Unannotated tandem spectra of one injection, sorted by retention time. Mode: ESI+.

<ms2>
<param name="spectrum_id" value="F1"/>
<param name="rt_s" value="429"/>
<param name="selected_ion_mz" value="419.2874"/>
<moz>105.0358 163.0783 251.0872 293.1419 301.1425 353.2095 371.2205 372.2187 419.2874</moz>
<int>4 6 1 2 4 3 4 1 100</int>
</ms2>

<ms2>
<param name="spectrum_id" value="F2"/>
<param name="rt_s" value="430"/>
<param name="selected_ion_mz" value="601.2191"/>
<moz>133.0895 233.0842 234.0892 261.1188 365.1458 381.1038 382.1068 479.1786 599.3665 601.2196</moz>
<int>2 21 2 1 1 26 5 4 1 100</int>
</ms2>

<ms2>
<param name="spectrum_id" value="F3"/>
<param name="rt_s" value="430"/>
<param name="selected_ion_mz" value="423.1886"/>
<moz>180.9920 301.1478 302.1523 353.2071 371.2208 420.2911 421.2898 423.1902</moz>
<int>9 29 6 11 17 42 16 100</int>
</ms2>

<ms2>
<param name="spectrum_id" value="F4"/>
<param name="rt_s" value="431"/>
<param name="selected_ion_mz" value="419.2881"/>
<moz>142.0614 163.0772 171.0676 179.0051 293.1424 301.1481 335.1885 353.2060 371.2200 419.2871</moz>
<int>3 4 2 2 5 4 2 4 5 100</int>
</ms2>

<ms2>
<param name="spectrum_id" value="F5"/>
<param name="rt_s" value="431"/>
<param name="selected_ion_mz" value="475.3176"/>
<moz>89.0625 133.0898 233.0753 277.1031 405.1678 419.2447 472.3109 472.8076 473.3577 475.3174</moz>
<int>5 4 3 4 3 4 15 15 100 99</int>
</ms2>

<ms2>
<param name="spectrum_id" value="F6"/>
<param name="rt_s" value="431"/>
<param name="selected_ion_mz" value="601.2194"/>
<moz>133.0891 233.0837 234.0854 261.1140 381.1036 382.1066 479.1782 480.1820 599.3755 601.2192</moz>
<int>2 18 2 1 20 4 11 4 1 100</int>
</ms2>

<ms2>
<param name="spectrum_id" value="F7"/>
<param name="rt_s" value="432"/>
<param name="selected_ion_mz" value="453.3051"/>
<moz>133.0873 241.2197 277.1016 296.1961 371.2179 428.7779 450.2961 450.7958 451.2912 453.3033</moz>
<int>5 2 3 4 2 3 26 28 4 100</int>
</ms2>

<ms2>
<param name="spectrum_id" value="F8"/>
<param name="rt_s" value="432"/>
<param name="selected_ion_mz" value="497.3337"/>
<moz>89.0620 121.0702 133.0900 177.1141 463.2650 494.3233 494.8270 495.3279 495.8216 497.3316</moz>
<int>3 2 4 2 2 10 5 7 2 100</int>
</ms2>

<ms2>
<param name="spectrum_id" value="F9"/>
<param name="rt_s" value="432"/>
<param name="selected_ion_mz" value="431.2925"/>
<moz>133.0918 233.0775 371.1691 371.2227 428.2777 428.7849 429.3295 431.2887</moz>
<int>4 3 4 4 16 14 100 34</int>
</ms2>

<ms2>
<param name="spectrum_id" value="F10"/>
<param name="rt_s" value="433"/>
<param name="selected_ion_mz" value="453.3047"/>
<moz>89.0611 133.0919 207.0582 251.0814 277.1027 428.2815 450.2953 450.8000 451.3005 453.3042</moz>
<int>4 5 3 3 4 3 31 21 7 100</int>
</ms2>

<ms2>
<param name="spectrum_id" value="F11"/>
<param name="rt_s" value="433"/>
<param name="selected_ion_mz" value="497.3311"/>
<moz>89.0650 127.1540 133.0866 177.1169 333.1979 494.3253 494.8249 495.3294 497.3319</moz>
<int>3 2 5 3 2 12 8 5 100</int>
</ms2>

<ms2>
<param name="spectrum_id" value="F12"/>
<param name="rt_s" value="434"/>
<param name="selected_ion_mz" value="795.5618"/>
<moz>793.5471 795.5623</moz>
<int>1 100</int>
</ms2>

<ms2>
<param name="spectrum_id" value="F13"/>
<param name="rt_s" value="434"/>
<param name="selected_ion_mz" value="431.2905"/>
<moz>133.0871 149.0637 215.0269 251.0867 277.1033 406.2783 428.2819 428.7834 429.3292 431.2885</moz>
<int>3 3 3 4 4 4 24 16 100 40</int>
</ms2>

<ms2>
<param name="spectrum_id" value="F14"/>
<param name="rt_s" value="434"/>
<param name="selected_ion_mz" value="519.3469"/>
<moz>133.0888 207.0612 516.3349 516.8378 517.3834 519.3437</moz>
<int>3 2 12 4 84 100</int>
</ms2>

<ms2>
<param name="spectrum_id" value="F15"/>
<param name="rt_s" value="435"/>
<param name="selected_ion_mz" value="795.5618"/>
<moz>133.0889 792.6141 793.4950 793.5492 795.5623</moz>
<int>1 1 1 1 100</int>
</ms2>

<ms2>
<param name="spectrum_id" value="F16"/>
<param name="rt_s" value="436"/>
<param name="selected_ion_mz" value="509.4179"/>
<moz>89.0614 117.0927 133.0904 177.1186 178.1243 251.0878 327.2111 507.2278 507.3412</moz>
<int>6 2 13 3 2 2 2 2 100</int>
</ms2>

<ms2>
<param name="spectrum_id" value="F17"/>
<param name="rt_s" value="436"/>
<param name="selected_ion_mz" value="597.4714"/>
<moz>85.1054 89.0619 133.0884 149.0629 163.0809 177.1181 233.0831 381.1022 479.1812 595.3929</moz>
<int>7 15 47 25 16 23 34 63 24 100</int>
</ms2>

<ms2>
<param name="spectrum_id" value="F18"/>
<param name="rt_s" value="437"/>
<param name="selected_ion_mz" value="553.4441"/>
<moz>85.1034 89.0619 133.0892 177.1190 221.1452 333.1952 371.2331 551.3669</moz>
<int>10 22 61 19 5 5 6 100</int>
</ms2>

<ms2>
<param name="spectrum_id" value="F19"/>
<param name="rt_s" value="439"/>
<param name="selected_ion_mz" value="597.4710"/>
<moz>85.1037 89.0623 113.1350 133.0889 177.1163 221.1439 233.0837 381.1025 479.1805 595.3975</moz>
<int>18 47 16 100 38 14 38 44 23 62</int>
</ms2>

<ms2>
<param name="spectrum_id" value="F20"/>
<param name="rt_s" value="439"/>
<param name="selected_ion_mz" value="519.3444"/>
<moz>516.3368 516.8386 517.3840 519.3449</moz>
<int>5 4 100 52</int>
</ms2>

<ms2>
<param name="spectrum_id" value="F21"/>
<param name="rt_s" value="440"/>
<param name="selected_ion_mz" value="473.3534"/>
<moz>89.0610 133.0878 144.0835 177.0680 177.1141 207.0535 277.0967 470.2834 471.3367 473.3568</moz>
<int>1 2 1 1 1 1 1 1 1 100</int>
</ms2>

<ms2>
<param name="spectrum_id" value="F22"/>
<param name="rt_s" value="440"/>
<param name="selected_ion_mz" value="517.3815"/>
<moz>89.0609 133.0888 177.1176 251.0845 514.3235 514.8212 515.3731 517.3835</moz>
<int>1 1 1 1 2 1 2 100</int>
</ms2>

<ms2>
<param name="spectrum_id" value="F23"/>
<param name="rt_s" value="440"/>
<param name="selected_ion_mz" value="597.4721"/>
<moz>89.0631 133.0887 149.0642 177.1154 221.1446 233.0827 362.2410 381.1043 479.1779 595.3921</moz>
<int>48 100 9 28 12 9 8 20 10 15</int>
</ms2>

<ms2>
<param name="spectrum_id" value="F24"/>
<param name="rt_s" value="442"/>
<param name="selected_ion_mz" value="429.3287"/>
<moz>89.0628 133.0908 196.0889 215.0301 251.0883 277.1008 406.2652 406.7691 427.3082 429.3296</moz>
<int>1 2 1 1 2 1 3 2 1 100</int>
</ms2>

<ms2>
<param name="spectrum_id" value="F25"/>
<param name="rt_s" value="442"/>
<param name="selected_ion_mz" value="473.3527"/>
<moz>89.0639 133.0895 450.3056 471.3350 473.3563</moz>
<int>1 1 2 3 100</int>
</ms2>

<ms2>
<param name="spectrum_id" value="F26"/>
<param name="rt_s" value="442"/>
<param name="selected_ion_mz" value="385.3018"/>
<moz>207.0600 230.1619 233.0716 251.0875 252.0878 277.1045 293.1508 321.1323 362.7441 385.3015</moz>
<int>3 2 4 8 2 5 3 5 3 100</int>
</ms2>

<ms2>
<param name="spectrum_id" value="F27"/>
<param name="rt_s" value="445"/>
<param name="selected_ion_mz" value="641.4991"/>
<moz>85.1039 89.0630 133.0892 177.1176 183.2138 325.2066 326.2101 337.1133 338.1165 339.1154</moz>
<int>2 8 18 7 2 100 19 75 16 2</int>
</ms2>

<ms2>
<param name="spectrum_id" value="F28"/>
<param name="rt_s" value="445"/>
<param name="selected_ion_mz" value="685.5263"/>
<moz>85.1046 89.0637 113.1359 133.0893 134.0951 177.1158 183.2129 221.1458 619.4492 685.5240</moz>
<int>15 59 10 100 10 50 11 11 10 9</int>
</ms2>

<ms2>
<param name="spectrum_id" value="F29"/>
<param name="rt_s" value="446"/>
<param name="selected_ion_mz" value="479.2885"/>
<moz>89.0632 133.0894 137.0022 191.0148 200.9999 219.0104 237.0210 293.0850 476.3206 477.3257</moz>
<int>11 15 41 12 10 100 15 13 15 16</int>
</ms2>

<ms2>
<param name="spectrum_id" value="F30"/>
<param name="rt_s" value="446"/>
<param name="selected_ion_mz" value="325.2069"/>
<moz>215.0205 248.0544 269.1442 325.2071</moz>
<int>5 5 12 100</int>
</ms2>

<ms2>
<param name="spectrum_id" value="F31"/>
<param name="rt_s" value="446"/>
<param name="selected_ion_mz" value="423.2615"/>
<moz>134.9871 152.9983 162.9831 180.9940 181.9974 199.0047 237.0576</moz>
<int>9 41 30 100 4 17 5</int>
</ms2>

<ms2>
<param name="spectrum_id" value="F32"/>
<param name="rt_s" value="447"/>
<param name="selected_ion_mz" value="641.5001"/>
<moz>89.0625 127.1510 133.0890 177.1161 183.2135 325.2057 326.2115 337.1122 338.1165 428.2796</moz>
<int>18 6 38 14 5 100 20 69 13 7</int>
</ms2>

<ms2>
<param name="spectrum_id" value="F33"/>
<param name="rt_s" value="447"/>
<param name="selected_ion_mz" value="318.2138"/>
<moz>149.0641 150.0677 161.0685 163.0311 207.0617 233.0765 251.0855 277.1037 296.2013 318.2147</moz>
<int>33 27 18 20 24 24 39 30 15 100</int>
</ms2>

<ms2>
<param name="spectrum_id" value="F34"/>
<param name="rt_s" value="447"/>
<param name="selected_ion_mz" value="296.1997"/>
<moz>139.0549 161.0686 163.0322 183.0796 205.0962 207.0593 233.0759 251.0857 277.0988 296.2001</moz>
<int>12 26 16 34 18 42 25 50 14 100</int>
</ms2>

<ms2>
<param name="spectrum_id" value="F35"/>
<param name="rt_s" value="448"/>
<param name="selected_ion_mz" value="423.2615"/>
<moz>134.9874 152.9987 162.9832 180.9940 181.9974 199.0051 237.0580</moz>
<int>12 50 36 100 4 16 4</int>
</ms2>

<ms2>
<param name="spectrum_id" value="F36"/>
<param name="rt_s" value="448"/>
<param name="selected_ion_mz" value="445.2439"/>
<moz>179.0725 259.0403 315.1051 333.1157 389.1798 443.3452 445.2438</moz>
<int>6 6 7 5 10 100 22</int>
</ms2>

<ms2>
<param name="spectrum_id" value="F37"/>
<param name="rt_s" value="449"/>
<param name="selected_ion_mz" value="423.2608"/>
<moz>134.9874 152.9984 162.9827 180.9939 181.9973 199.0045 237.0580</moz>
<int>13 50 37 100 4 17 5</int>
</ms2>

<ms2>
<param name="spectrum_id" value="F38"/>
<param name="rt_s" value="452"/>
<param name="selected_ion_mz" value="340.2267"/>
<moz>105.0359 163.0796 207.0577 227.1102 233.0761 251.0854 277.0990 298.2790 318.2101 340.2275</moz>
<int>36 27 19 14 23 33 20 13 16 100</int>
</ms2>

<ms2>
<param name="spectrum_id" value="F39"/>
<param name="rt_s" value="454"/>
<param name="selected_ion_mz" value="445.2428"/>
<moz>179.0722 259.0400 315.1052 333.1138 389.1795 443.3449 445.2431</moz>
<int>3 3 3 3 5 100 10</int>
</ms2>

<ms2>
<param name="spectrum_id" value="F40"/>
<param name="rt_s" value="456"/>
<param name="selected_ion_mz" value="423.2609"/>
<moz>89.0624 133.0886 134.9874 152.9980 162.9826 177.1160 180.9937 181.9940 199.0056 237.0582</moz>
<int>10 6 10 48 38 2 100 4 19 2</int>
</ms2>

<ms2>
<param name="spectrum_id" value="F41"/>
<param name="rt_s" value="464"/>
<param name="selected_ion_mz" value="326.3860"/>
<moz>184.2105 186.2252 187.2289 326.3856</moz>
<int>3 19 4 100</int>
</ms2>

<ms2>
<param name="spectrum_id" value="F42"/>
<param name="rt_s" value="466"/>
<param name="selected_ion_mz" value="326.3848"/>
<moz>184.2103 186.2258 187.2292 326.3851</moz>
<int>2 19 1 100</int>
</ms2>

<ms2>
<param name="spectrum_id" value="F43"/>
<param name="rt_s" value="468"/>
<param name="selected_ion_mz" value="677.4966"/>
<moz>337.1112 338.1134 365.1436 366.1116 366.1474 677.4968</moz>
<int>43 5 84 2 13 100</int>
</ms2>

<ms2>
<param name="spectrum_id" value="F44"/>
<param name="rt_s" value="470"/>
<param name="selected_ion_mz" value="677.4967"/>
<moz>337.1115 338.1172 365.1448 366.1454 675.4769 677.4947</moz>
<int>47 9 100 18 2 89</int>
</ms2>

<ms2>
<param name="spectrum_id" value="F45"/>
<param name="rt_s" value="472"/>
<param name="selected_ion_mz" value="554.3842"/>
<moz>551.3683 551.9012 552.3721 554.3825</moz>
<int>4 2 3 100</int>
</ms2>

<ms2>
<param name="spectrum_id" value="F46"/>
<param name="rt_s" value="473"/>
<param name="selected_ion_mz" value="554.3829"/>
<moz>551.3677 551.8684 554.3834</moz>
<int>2 2 100</int>
</ms2>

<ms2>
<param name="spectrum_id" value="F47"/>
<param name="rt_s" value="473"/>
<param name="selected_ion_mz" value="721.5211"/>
<moz>395.3752 721.5231</moz>
<int>3 100</int>
</ms2>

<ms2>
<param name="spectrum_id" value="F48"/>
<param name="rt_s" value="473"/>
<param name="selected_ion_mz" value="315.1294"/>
<moz>105.0363 106.0431 149.0623 150.0668</moz>
<int>34 3 100 11</int>
</ms2>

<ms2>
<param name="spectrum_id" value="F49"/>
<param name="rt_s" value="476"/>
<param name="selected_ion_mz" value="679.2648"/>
<moz>337.1130 338.1140 365.1438 366.1470 677.4953</moz>
<int>48 8 100 23 35</int>
</ms2>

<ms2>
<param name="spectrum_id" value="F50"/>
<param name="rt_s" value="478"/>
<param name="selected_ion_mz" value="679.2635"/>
<moz>337.1115 338.1135 365.1426 366.1476 367.1494 677.4930</moz>
<int>60 12 100 23 4 44</int>
</ms2>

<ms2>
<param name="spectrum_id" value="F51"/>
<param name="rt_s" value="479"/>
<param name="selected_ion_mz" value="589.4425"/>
<moz>393.3582 411.3694 412.3802 429.3802 587.2953 589.4399</moz>
<int>3 55 11 6 3 100</int>
</ms2>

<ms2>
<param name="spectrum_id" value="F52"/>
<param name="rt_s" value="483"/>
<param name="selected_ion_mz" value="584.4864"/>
<moz>177.1177 371.2321 558.0309 567.4617 581.4199</moz>
<int>62 36 100 41 38</int>
</ms2>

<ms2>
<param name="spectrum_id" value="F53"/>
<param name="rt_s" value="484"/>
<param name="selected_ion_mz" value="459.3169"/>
<moz>121.1047 191.1829 421.3565 422.3716 456.3578 457.3606 459.3170</moz>
<int>4 3 7 3 2 100 57</int>
</ms2>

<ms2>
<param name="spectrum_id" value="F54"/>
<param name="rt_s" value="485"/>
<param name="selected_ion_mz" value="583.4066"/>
<moz>337.1140 583.4045</moz>
<int>6 100</int>
</ms2>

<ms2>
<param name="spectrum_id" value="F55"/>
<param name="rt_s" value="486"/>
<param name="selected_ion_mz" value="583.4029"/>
<moz>89.0619 133.0903 267.1588 558.0293 581.3267 581.4066 583.4054</moz>
<int>2 2 2 2 2 3 100</int>
</ms2>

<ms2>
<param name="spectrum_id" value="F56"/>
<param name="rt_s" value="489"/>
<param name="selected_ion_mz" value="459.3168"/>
<moz>149.0627 175.1476 421.3577 422.3549 457.3586 459.3179</moz>
<int>2 3 11 2 100 98</int>
</ms2>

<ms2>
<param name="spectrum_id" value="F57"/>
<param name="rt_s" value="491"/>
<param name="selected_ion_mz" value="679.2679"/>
<moz>337.1107 338.1152 365.1433 366.1468 367.1456</moz>
<int>50 13 100 27 3</int>
</ms2>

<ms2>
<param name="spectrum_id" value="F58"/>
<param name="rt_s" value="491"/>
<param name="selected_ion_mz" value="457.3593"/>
<moz>149.0632 422.3554 437.3445 455.3672 457.3605</moz>
<int>4 4 6 7 100</int>
</ms2>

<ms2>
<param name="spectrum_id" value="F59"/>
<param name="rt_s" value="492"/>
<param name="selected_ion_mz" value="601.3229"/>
<moz>179.0715 259.0392 315.1035 316.1057 471.1844 499.2545 527.2481 545.2583 546.2613 601.3231</moz>
<int>15 15 38 5 10 10 17 18 5 100</int>
</ms2>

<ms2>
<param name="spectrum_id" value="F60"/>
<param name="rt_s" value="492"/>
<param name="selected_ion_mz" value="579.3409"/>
<moz>180.9930 199.0034 219.0098 235.0049 237.0563 244.9898 263.0004 264.0025 319.0638 449.2026</moz>
<int>52 9 9 38 11 22 100 9 19 10</int>
</ms2>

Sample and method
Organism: Homo sapiens
Acquired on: maXis
Preparation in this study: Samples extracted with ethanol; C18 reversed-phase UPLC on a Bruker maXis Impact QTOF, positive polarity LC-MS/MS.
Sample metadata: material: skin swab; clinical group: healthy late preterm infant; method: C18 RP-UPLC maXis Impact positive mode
